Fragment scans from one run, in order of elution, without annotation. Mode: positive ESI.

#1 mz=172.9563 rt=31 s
LARGE, 25-100%:
122.019 / 149.940 / 150.014
MEDIUM, 5-25%:
90.903 / 99.003 / 109.101 / 113.964 / 131.930 / 132.004 / 167.951
SMALL, 0-5%:
95.086 / 131.974 / 155.975 / 172.956

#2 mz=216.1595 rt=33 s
LARGE, 25-100%:
92.950 / 147.050 / 151.938 / 175.045 / 192.979
MEDIUM, 5-25%:
84.960 / 128.019 / 132.903 / 133.928 / 147.025 / 151.987 / 165.061 / 171.149 / 210.987

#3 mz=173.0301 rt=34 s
LARGE, 25-100%:
122.019 / 150.014
MEDIUM, 5-25%:
99.003 / 132.004
SMALL, 0-5%:
84.960 / 130.017 / 132.021 / 145.035 / 173.030

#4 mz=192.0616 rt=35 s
LARGE, 25-100%:
110.008 / 128.019
MEDIUM, 5-25%:
82.014 / 100.024 / 146.029 / 151.035
SMALL, 0-5%:
86.993 / 105.003

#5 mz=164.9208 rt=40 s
LARGE, 25-100%:
82.945 / 164.920
MEDIUM, 5-25%:
100.024 / 101.025
SMALL, 0-5%:
79.021 / 81.017 / 85.059 / 87.055 / 119.036

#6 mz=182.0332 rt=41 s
LARGE, 25-100%:
80.948 / 82.945 / 117.990 / 136.001
MEDIUM, 5-25%:
99.980 / 141.006 / 159.017
SMALL, 0-5%:
140.903

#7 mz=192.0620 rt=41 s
LARGE, 25-100%:
128.019
MEDIUM, 5-25%:
100.024 / 110.009 / 146.030 / 151.035
SMALL, 0-5%:
82.014 / 86.993 / 105.003 / 118.035

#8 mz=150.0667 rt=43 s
LARGE, 25-100%:
87.044 / 88.047 / 150.067

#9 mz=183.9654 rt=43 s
LARGE, 25-100%:
119.988 / 137.998 / 142.939
MEDIUM, 5-25%:
82.945 / 101.977 / 128.019 / 129.020 / 143.004 / 161.014
SMALL, 0-5%:
147.031

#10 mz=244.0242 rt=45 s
LARGE, 25-100%:
100.024 / 179.981 / 197.992
MEDIUM, 5-25%:
82.014 / 118.035 / 202.997 / 221.008
SMALL, 0-5%:
84.960 / 112.050 / 120.878 / 143.997 / 161.970 / 164.921 / 203.052

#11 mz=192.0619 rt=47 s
LARGE, 25-100%:
128.019
MEDIUM, 5-25%:
100.024 / 110.009 / 146.030 / 151.035
SMALL, 0-5%:
82.014 / 86.993 / 105.003 / 118.035 / 123.964

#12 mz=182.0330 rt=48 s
LARGE, 25-100%:
117.990 / 136.001 / 159.014
MEDIUM, 5-25%:
99.980 / 116.966 / 141.006 / 156.997
SMALL, 0-5%:
112.966 / 130.982 / 144.998 / 147.991 / 150.015 / 150.091 / 182.031

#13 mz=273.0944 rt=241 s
LARGE, 25-100%:
273.095
SMALL, 0-5%:
111.080 / 124.076 / 125.060 / 135.080 / 138.091 / 165.091 / 177.091 / 181.086 / 191.106 / 195.101 / 209.117 / 237.111 / 255.081

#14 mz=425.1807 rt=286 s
LARGE, 25-100%:
287.129 / 297.149 / 315.124 / 315.160 / 325.144 / 343.118 / 343.155 / 361.129 / 361.166 / 371.149 / 389.123 / 389.165 / 407.134 / 407.180

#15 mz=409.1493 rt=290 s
LARGE, 25-100%:
271.133 / 281.117 / 285.112 / 299.128 / 317.138 / 327.122 / 327.159 / 345.134 / 355.155 / 363.145 / 373.128 / 373.165 / 391.133 / 391.178

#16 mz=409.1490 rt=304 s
LARGE, 25-100%:
99.044 / 253.122 / 299.128 / 317.139 / 327.122 / 327.159 / 345.133 / 345.170 / 355.154 / 363.143 / 373.128 / 373.165 / 391.132 / 391.186

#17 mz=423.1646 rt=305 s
LARGE, 25-100%:
295.134 / 299.129 / 313.144 / 317.139 / 331.155 / 341.139 / 341.176 / 359.150 / 369.129 / 377.161 / 387.140 / 387.182 / 405.152 / 423.162

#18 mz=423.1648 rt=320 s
LARGE, 25-100%:
267.138 / 271.133 / 295.133 / 299.128 / 313.143 / 341.138 / 341.175 / 345.134 / 359.148 / 377.159 / 387.140 / 387.188 / 405.150 / 423.159

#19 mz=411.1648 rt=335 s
LARGE, 25-100%:
269.118 / 283.133 / 287.128 / 301.143 / 315.123 / 329.138 / 329.174 / 333.133 / 347.149 / 357.133 / 365.158 / 375.140 / 375.188 / 393.151

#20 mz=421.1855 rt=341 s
LARGE, 25-100%:
227.107 / 293.153 / 297.149 / 311.127 / 311.164 / 339.159 / 357.132 / 357.170 / 375.137 / 375.184 / 385.165 / 403.137 / 403.179 / 421.189

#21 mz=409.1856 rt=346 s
LARGE, 25-100%:
243.138 / 285.149 / 299.128 / 299.164 / 317.138 / 327.159 / 331.154 / 345.133 / 345.170 / 355.153 / 373.165 / 391.129 / 391.178 / 409.190

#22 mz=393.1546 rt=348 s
LARGE, 25-100%:
283.133 / 287.128 / 301.143 / 311.128 / 311.164 / 315.123 / 329.138 / 329.175 / 347.149 / 357.133 / 357.170 / 375.144 / 375.182 / 393.149

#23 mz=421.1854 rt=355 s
LARGE, 25-100%:
95.049 / 107.085 / 157.101 / 159.116 / 297.149 / 311.164 / 315.158 / 329.174 / 339.159 / 357.170 / 375.183 / 385.164 / 403.179 / 421.188

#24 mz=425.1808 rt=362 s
LARGE, 25-100%:
109.065 / 171.117 / 283.133 / 297.148 / 301.143 / 315.158 / 343.154 / 343.191 / 361.164 / 371.188 / 379.176 / 389.155 / 407.170 / 425.175

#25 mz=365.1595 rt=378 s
LARGE, 25-100%:
84.081 / 107.085 / 135.080 / 255.138 / 283.132 / 283.169 / 301.143 / 301.179 / 319.153 / 329.137 / 329.174 / 347.148 / 347.185 / 365.158

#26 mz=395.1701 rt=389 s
LARGE, 25-100%:
243.138 / 271.133 / 279.243 / 285.148 / 303.159 / 313.143 / 313.180 / 317.138 / 331.154 / 349.164 / 359.148 / 359.186 / 377.156 / 395.165

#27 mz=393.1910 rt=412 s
LARGE, 25-100%:
91.054 / 93.070 / 105.070 / 107.085 / 119.085 / 131.085 / 145.101 / 283.170 / 311.165 / 329.175 / 347.186 / 357.170 / 375.138 / 375.181

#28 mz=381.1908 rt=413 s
LARGE, 25-100%:
109.065 / 173.096 / 187.111 / 257.154 / 271.169 / 285.148 / 299.164 / 303.159 / 317.175 / 327.158 / 335.186 / 345.169 / 363.180 / 381.194

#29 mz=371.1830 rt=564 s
LARGE, 25-100%:
371.180
MEDIUM, 5-25%:
81.070 / 93.070 / 95.049 / 95.086 / 109.064 / 109.101 / 121.101 / 133.101 / 135.080 / 268.263 / 330.176 / 353.173 / 353.211

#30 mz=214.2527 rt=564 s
LARGE, 25-100%:
102.001
MEDIUM, 5-25%:
214.253

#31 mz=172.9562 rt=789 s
LARGE, 25-100%:
122.019 / 149.940 / 150.014
MEDIUM, 5-25%:
90.903 / 90.977 / 99.003 / 131.930 / 132.003 / 145.035 / 172.956
SMALL, 0-5%:
104.009 / 113.964 / 131.974 / 167.951

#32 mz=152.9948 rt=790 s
LARGE, 25-100%:
89.002 / 112.018
MEDIUM, 5-25%:
88.004 / 98.007 / 100.014 / 101.011 / 111.020 / 117.959 / 135.970 / 140.975
SMALL, 0-5%:
79.997 / 111.968 / 115.964

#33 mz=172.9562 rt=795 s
LARGE, 25-100%:
122.019 / 150.014
MEDIUM, 5-25%:
90.903 / 99.003 / 131.930 / 132.003 / 145.035 / 149.940 / 172.956
SMALL, 0-5%:
113.964

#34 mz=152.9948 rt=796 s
LARGE, 25-100%:
89.002 / 112.018
MEDIUM, 5-25%:
88.004 / 98.007 / 100.014 / 101.011 / 111.020 / 111.968 / 117.959 / 135.970 / 140.975
SMALL, 0-5%:
79.997 / 115.964 / 129.979

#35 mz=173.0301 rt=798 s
LARGE, 25-100%:
122.019 / 150.014 / 173.030
MEDIUM, 5-25%:
90.903 / 99.003 / 131.930 / 132.003 / 145.035 / 149.940
SMALL, 0-5%:
113.964

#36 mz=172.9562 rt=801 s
LARGE, 25-100%:
122.019 / 150.014
MEDIUM, 5-25%:
99.003 / 131.930 / 132.003 / 145.035 / 149.940
SMALL, 0-5%:
90.903 / 104.008 / 113.964 / 172.956

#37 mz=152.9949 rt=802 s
LARGE, 25-100%:
89.002 / 98.007 / 112.018
MEDIUM, 5-25%:
79.997 / 88.004 / 100.014 / 101.011 / 111.020 / 111.968 / 117.959 / 129.979 / 135.970 / 140.975
SMALL, 0-5%:
115.964

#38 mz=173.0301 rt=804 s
LARGE, 25-100%:
122.019 / 150.014
MEDIUM, 5-25%:
99.003 / 132.003 / 145.035 / 149.940 / 173.030
SMALL, 0-5%:
90.903 / 109.101 / 113.963 / 131.930

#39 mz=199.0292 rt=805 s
LARGE, 25-100%:
106.992 / 125.002 / 158.003 / 176.013
MEDIUM, 5-25%:
97.008 / 130.008 / 148.018 / 158.154
SMALL, 0-5%:
78.997 / 115.964 / 120.024 / 121.101 / 181.122 / 199.029

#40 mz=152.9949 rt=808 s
LARGE, 25-100%:
89.002 / 98.007 / 100.014 / 111.968 / 112.018 / 117.959
MEDIUM, 5-25%:
79.997 / 88.004 / 97.010 / 101.011 / 111.020 / 129.979 / 135.970 / 140.975

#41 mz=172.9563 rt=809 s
LARGE, 25-100%:
122.019 / 150.014
MEDIUM, 5-25%:
99.003 / 132.003 / 145.035 / 149.940
SMALL, 0-5%:
90.903 / 109.101 / 113.964 / 131.930 / 172.956

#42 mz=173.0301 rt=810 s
LARGE, 25-100%:
122.019 / 150.014
MEDIUM, 5-25%:
99.003 / 131.930 / 132.003 / 149.940 / 173.030
SMALL, 0-5%:
90.903 / 109.101 / 113.964 / 145.035

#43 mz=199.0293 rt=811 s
LARGE, 25-100%:
106.992 / 125.002 / 158.003 / 176.013
MEDIUM, 5-25%:
97.008 / 130.008 / 148.018 / 158.154
SMALL, 0-5%:
78.997 / 93.070 / 116.961 / 121.101 / 139.075 / 181.123

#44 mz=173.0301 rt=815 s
LARGE, 25-100%:
122.019 / 150.014
MEDIUM, 5-25%:
99.003 / 109.101 / 131.930 / 132.003 / 149.940 / 173.030
SMALL, 0-5%:
90.903 / 95.085 / 113.964 / 145.035

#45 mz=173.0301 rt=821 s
LARGE, 25-100%:
122.019 / 150.014
MEDIUM, 5-25%:
99.003 / 109.101 / 113.964 / 132.003 / 149.940 / 173.030
SMALL, 0-5%:
90.903 / 95.085 / 97.008 / 131.930 / 131.975 / 145.035

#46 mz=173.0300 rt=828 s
LARGE, 25-100%:
122.019 / 150.014
MEDIUM, 5-25%:
99.003 / 109.101 / 113.964 / 132.003 / 149.940 / 173.030
SMALL, 0-5%:
90.903 / 95.086 / 131.930 / 131.975 / 145.035

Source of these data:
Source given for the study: environmental samples
Instrument: Q Exactive
Preparation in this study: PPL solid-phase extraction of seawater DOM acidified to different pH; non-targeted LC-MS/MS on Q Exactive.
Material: seawater dissolved organic matter
Setting: coastal pier, seawater
Extract: PPL solid-phase extraction at pH 5
Treatment: sample pH 5 before extraction
Study: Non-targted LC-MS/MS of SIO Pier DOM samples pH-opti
